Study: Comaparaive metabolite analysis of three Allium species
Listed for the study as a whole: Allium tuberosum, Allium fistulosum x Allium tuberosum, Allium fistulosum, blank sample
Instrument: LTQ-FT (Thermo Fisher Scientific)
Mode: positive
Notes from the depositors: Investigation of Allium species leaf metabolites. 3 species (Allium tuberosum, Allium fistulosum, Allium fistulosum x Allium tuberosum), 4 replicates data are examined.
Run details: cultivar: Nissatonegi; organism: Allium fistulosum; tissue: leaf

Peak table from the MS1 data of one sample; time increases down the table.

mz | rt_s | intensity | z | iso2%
470.357 | 1248 | 1.7e4 | - | -
540.244 | 1250 | 4.8e4 | - | -
402.191 | 1250 | 4.3e4 | - | -
195.088 | 1250 | 2.9e4 | - | -
560.122 | 1250 | 2.2e4 | - | -
812.417 | 1255 | 2.0e4 | - | -
1103.703 | 1257 | 2.0e4 | - | -
428.041 | 1257 | 1.5e4 | - | -
369.191 | 1258 | 2.5e4 | - | -
818.916 | 1260 | 1.6e4 | - | -
378.029 | 1260 | 1.5e4 | - | -
142.097 | 1264 | 4.3e4 | - | -
919.251 | 1265 | 8.7e4 | 1 | -
236.184 | 1265 | 4.0e4 | - | -
380.036 | 1267 | 1.9e4 | - | -
457.207 | 1269 | 4.4e4 | - | -
309.191 | 1269 | 4.1e4 | - | -
492.244 | 1269 | 3.8e4 | - | -
241.074 | 1269 | 3.7e4 | - | -
475.217 | 1269 | 3.3e4 | - | -
529.137 | 1269 | 2.6e4 | - | -
470.357 | 1269 | 1.6e4 | - | -
249.206 | 1271 | 3.6e4 | - | -
818.412 | 1271 | 1.8e4 | - | -
224.012 | 1272 | 8.5e4 | - | -
537.149 | 1272 | 3.1e4 | - | -
811.436 | 1272 | 1.7e4 | - | -
223.467 | 1272 | 1.6e4 | - | -
609.261 | 1274 | 4.3e4 | - | -
1101.660 | 1274 | 1.6e4 | - | -
810.400 | 1275 | 6.0e4 | - | -
376.043 | 1275 | 2.8e4 | - | -
376.032 | 1275 | 1.5e4 | - | -
609.310 | 1275 | 1.4e4 | - | -
224.012 | 1277 | 7.4e4 | - | -
333.191 | 1277 | 4.8e4 | - | -
350.217 | 1277 | 4.0e4 | - | -
315.093 | 1277 | 1.8e4 | - | -
963.240 | 1278 | 7.8e4 | 1 | -
379.038 | 1278 | 5.6e4 | - | -
142.097 | 1278 | 5.1e4 | - | -
933.230 | 1280 | 1.0e5 | 1 | -
266.232 | 1280 | 4.3e4 | - | -
529.214 | 1282 | 3.6e4 | - | -
985.392 | 1282 | 3.3e4 | - | -
435.259 | 1284 | 4.0e4 | - | -
480.156 | 1284 | 1.5e4 | - | -
503.198 | 1285 | 4.1e4 | - | -
538.228 | 1287 | 1.1e5 | 1 | -
621.126 | 1287 | 6.5e4 | - | -
463.130 | 1289 | 1.8e4 | - | -
241.074 | 1290 | 4.7e4 | - | -
224.012 | 1292 | 9.4e4 | - | -
560.122 | 1294 | 3.6e4 | - | -
490.228 | 1296 | 5.1e4 | - | -
306.999 | 1296 | 4.6e4 | - | -
568.147 | 1296 | 2.6e4 | - | -
227.983 | 1296 | 1.5e4 | - | -
603.205 | 1298 | 5.0e4 | - | -
1241.319 | 1298 | 4.9e4 | 1 | -
333.191 | 1300 | 5.8e4 | - | -
350.217 | 1300 | 4.3e4 | - | -
1111.313 | 1302 | 7.1e4 | - | -
241.074 | 1302 | 5.3e4 | - | -
344.149 | 1302 | 3.4e4 | - | -
224.012 | 1304 | 9.5e4 | - | -
506.202 | 1304 | 7.9e4 | - | -
518.112 | 1304 | 2.5e4 | - | -
628.129 | 1306 | 1.1e5 | 1 | -
326.217 | 1306 | 2.5e4 | - | -
539.623 | 1306 | 2.5e4 | - | -
432.020 | 1306 | 1.4e4 | - | -
309.191 | 1308 | 8.5e4 | - | -
470.357 | 1308 | 1.9e4 | - | -
818.413 | 1308 | 1.6e4 | - | -
811.919 | 1309 | 6.0e4 | - | -
195.088 | 1311 | 2.8e4 | - | -
1120.726 | 1311 | 1.8e4 | - | -
359.742 | 1311 | 1.7e4 | - | -
641.262 | 1313 | 1.0e5 | 2 | -
412.217 | 1313 | 8.8e4 | - | -
306.999 | 1313 | 5.6e4 | - | -
469.353 | 1313 | 4.5e4 | - | -
558.585 | 1313 | 2.6e4 | - | -
378.043 | 1313 | 1.4e4 | - | -
435.259 | 1315 | 7.2e4 | - | -
449.110 | 1315 | 6.8e4 | - | -
241.074 | 1315 | 4.3e4 | - | -
221.066 | 1315 | 3.6e4 | - | -
614.150 | 1315 | 2.8e4 | - | -
452.285 | 1315 | 2.0e4 | - | -
444.093 | 1317 | 1.0e5 | - | -
513.290 | 1319 | 6.3e4 | - | -
502.080 | 1319 | 5.4e4 | - | -
530.317 | 1319 | 3.4e4 | - | -
382.243 | 1319 | 2.4e4 | - | -
812.418 | 1319 | 1.7e4 | - | -
935.245 | 1321 | 4.7e4 | - | -
142.098 | 1321 | 4.4e4 | - | -
282.101 | 1321 | 2.8e4 | - | -
382.029 | 1321 | 2.0e4 | - | -
241.074 | 1323 | 4.7e4 | - | -
628.129 | 1325 | 9.8e4 | 1 | -
452.064 | 1325 | 5.0e4 | - | -
374.144 | 1325 | 3.0e4 | - | -
269.138 | 1327 | 1.1e5 | - | -
208.082 | 1327 | 2.0e4 | - | -
269.813 | 1327 | 1.6e4 | - | -
611.168 | 1327 | 1.5e4 | - | -
412.066 | 1329 | 7.8e4 | - | -
701.395 | 1330 | 4.9e4 | - | -
540.612 | 1330 | 3.5e4 | - | -
294.264 | 1330 | 2.0e4 | - | -
215.850 | 1330 | 1.4e4 | - | -
306.999 | 1332 | 5.5e4 | - | -
381.035 | 1332 | 3.1e4 | - | -
626.244 | 1336 | 3.0e4 | - | -
810.400 | 1338 | 6.3e4 | - | -
142.097 | 1338 | 5.3e4 | - | -
382.029 | 1338 | 1.8e4 | - | -
448.217 | 1340 | 6.5e4 | - | -
1118.722 | 1340 | 6.4e4 | - | -
699.379 | 1340 | 3.6e4 | - | -
985.392 | 1340 | 3.4e4 | - | -
431.191 | 1340 | 2.6e4 | - | -
412.941 | 1340 | 2.0e4 | - | -
190.071 | 1340 | 1.6e4 | - | -
518.112 | 1342 | 3.2e4 | - | -
302.020 | 1342 | 2.4e4 | - | -
378.025 | 1342 | 1.9e4 | - | -
269.809 | 1342 | 1.9e4 | - | -
387.015 | 1342 | 1.7e4 | - | -
628.129 | 1343 | 1.0e5 | - | -
337.041 | 1343 | 2.9e4 | - | -
354.067 | 1343 | 2.9e4 | - | -
376.043 | 1343 | 2.8e4 | - | -
810.343 | 1343 | 1.5e4 | - | -
523.217 | 1345 | 6.1e4 | - | -
812.420 | 1345 | 2.0e4 | - | -
309.191 | 1347 | 5.7e4 | - | -
463.130 | 1347 | 1.8e4 | - | -
611.160 | 1349 | 4.9e4 | - | -
378.039 | 1349 | 2.8e4 | - | -
448.145 | 1349 | 1.4e4 | - | -
558.585 | 1351 | 2.6e4 | - | -
884.695 | 1351 | 1.8e4 | - | -
949.261 | 1353 | 4.1e4 | - | -
431.118 | 1353 | 2.8e4 | - | -
494.332 | 1355 | 3.2e4 | - | -
195.088 | 1355 | 2.9e4 | - | -
435.259 | 1355 | 2.5e4 | - | -
1103.703 | 1355 | 2.0e4 | - | -
432.020 | 1355 | 1.6e4 | - | -
452.285 | 1355 | 1.3e4 | - | -
224.012 | 1357 | 1.0e5 | - | -
428.098 | 1357 | 4.1e4 | - | -
919.272 | 1357 | 3.6e4 | - | -
936.277 | 1357 | 2.3e4 | - | -
391.284 | 1357 | 2.0e4 | - | -
919.159 | 1357 | 1.6e4 | - | -
919.293 | 1357 | 1.6e4 | - | -
487.088 | 1359 | 1.1e5 | 2 | -
634.142 | 1359 | 3.7e4 | - | -
469.354 | 1359 | 3.5e4 | - | -
589.201 | 1361 | 4.3e4 | - | -
611.168 | 1363 | 1.8e4 | - | -
726.808 | 1365 | 7.7e4 | 2 | -
142.097 | 1365 | 5.2e4 | - | -
810.399 | 1367 | 5.6e4 | - | -
309.191 | 1367 | 3.6e4 | - | -
610.294 | 1367 | 2.5e4 | - | -
376.032 | 1367 | 1.9e4 | - | -
1197.626 | 1368 | 8.8e4 | - | -
1051.568 | 1370 | 4.0e4 | - | -
810.374 | 1370 | 3.8e4 | - | -
376.042 | 1370 | 3.3e4 | - | -
266.233 | 1372 | 3.7e4 | - | -
359.749 | 1372 | 2.0e4 | - | -
269.813 | 1372 | 1.8e4 | - | -
224.012 | 1374 | 9.7e4 | - | -
379.038 | 1376 | 5.7e4 | - | -
419.191 | 1376 | 3.9e4 | - | -
810.934 | 1378 | 4.0e4 | - | -
378.039 | 1378 | 2.8e4 | - | -
599.291 | 1379 | 3.8e4 | - | -
432.095 | 1379 | 3.3e4 | - | -
224.012 | 1381 | 1.1e5 | - | -
503.191 | 1381 | 8.7e4 | - | -
195.088 | 1381 | 2.6e4 | - | -
428.042 | 1381 | 1.8e4 | - | -
810.875 | 1385 | 3.2e4 | - | -
1209.588 | 1385 | 2.1e4 | - | -
1241.318 | 1387 | 4.7e4 | - | -
302.020 | 1387 | 2.8e4 | - | -
534.052 | 1388 | 8.0e4 | - | -
512.158 | 1390 | 4.1e4 | - | -
991.235 | 1390 | 2.8e4 | - | -
1495.713 | 1390 | 2.2e4 | - | -
590.166 | 1392 | 5.2e4 | - | -
979.480 | 1392 | 4.7e4 | 1 | -
